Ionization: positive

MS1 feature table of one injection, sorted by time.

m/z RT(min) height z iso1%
469.052 0.38 3.0e3 - -
317.196 0.38 1.5e4 - -
369.253 0.38 1.1e4 - -
329.195 0.38 9.4e3 - -
488.261 0.38 7.5e3 1 34
391.149 0.38 7.3e3 - -
228.978 0.38 7.1e3 - -
563.022 0.38 6.0e3 - -
473.128 0.38 5.5e3 - -
290.145 0.38 4.8e3 - -
329.089 0.38 4.7e3 - -
70.064 0.38 4.0e3 - -
401.110 0.38 3.7e3 - -
362.017 0.39 2.0e4 - -
867.251 0.39 1.6e4 1 30
324.060 0.39 1.6e4 - -
371.113 0.39 1.5e4 - -
249.110 0.39 1.5e4 - -
346.043 0.39 1.2e4 - -
272.173 0.39 1.1e4 - -
201.087 0.39 1.1e4 - -
517.272 0.39 1.1e4 1 41
245.077 0.39 1.0e4 - -
374.219 0.39 1.0e4 - -
851.272 0.39 9.8e3 - -
333.145 0.39 9.3e3 - -
241.083 0.39 8.4e3 - -
282.119 0.39 7.8e3 - -
314.086 0.39 7.4e3 - -
343.212 0.39 6.7e3 - -
373.221 0.39 6.2e3 - -
484.122 0.39 6.2e3 - -
403.090 0.39 6.1e3 - -
345.216 0.39 5.9e3 - -
360.231 0.39 5.4e3 - -
331.211 0.39 4.9e3 - -
402.244 0.39 4.4e3 - -
320.113 0.39 4.3e3 - -
233.027 0.39 4.1e3 - -
430.241 0.39 4.1e3 - -
403.237 0.39 3.7e3 - -
399.971 0.39 3.3e3 - -
179.048 0.39 3.2e3 - -
560.286 0.39 3.2e3 - -
112.050 0.40 1.9e4 - -
152.056 0.40 1.8e4 - -
363.004 0.40 1.6e4 - -
194.049 0.40 1.4e4 - -
347.031 0.40 1.4e4 - -
238.039 0.40 1.3e4 - -
387.013 0.40 1.2e4 - -
187.108 0.40 1.0e4 - -
172.132 0.40 9.8e3 - -
334.126 0.40 9.8e3 - -
499.124 0.40 9.8e3 - -
306.132 0.40 7.9e3 - -
327.066 0.40 7.8e3 - -
315.061 0.40 7.2e3 - -
88.020 0.40 6.5e3 - -
441.116 0.40 6.2e3 - -
325.052 0.40 5.8e3 - -
392.136 0.40 5.6e3 - -
388.233 0.40 5.6e3 - -
378.117 0.40 5.3e3 - -
192.163 0.40 5.3e3 - -
269.163 0.40 4.6e3 - -
370.053 0.40 4.5e3 - -
431.239 0.40 4.4e3 - -
372.081 0.40 4.2e3 - -
389.231 0.40 4.2e3 - -
384.984 0.40 4.2e3 - -
484.288 0.40 4.0e3 - -
653.115 0.40 4.0e3 - -
390.082 0.40 3.8e3 - -
444.109 0.40 3.6e3 - -
460.968 0.40 3.5e3 - -
374.111 0.40 3.5e3 - -
150.077 0.40 3.4e3 - -
416.073 0.40 3.3e3 - -
275.936 0.40 6.9e3 - -
173.092 0.40 6.5e3 - -
100.020 0.40 4.5e3 - -
332.891 0.40 3.3e3 - -
234.908 0.41 5.5e3 - -
161.980 0.41 1.0e4 - -
222.028 0.41 7.7e3 - -
262.136 0.41 6.3e3 - -
254.011 0.41 5.1e3 - -
613.164 0.42 5.9e3 1 27
316.995 0.42 8.8e3 - -
261.948 0.42 5.3e3 - -
154.941 0.42 3.2e3 - -
176.121 0.43 9.5e3 - -
229.155 0.43 5.9e3 - -
130.525 0.43 4.6e3 - -
204.997 0.43 1.4e4 - -
193.931 0.43 8.7e3 1 9
163.972 0.43 5.2e3 - -
344.036 0.43 4.3e3 - -
147.113 0.43 4.0e3 - -
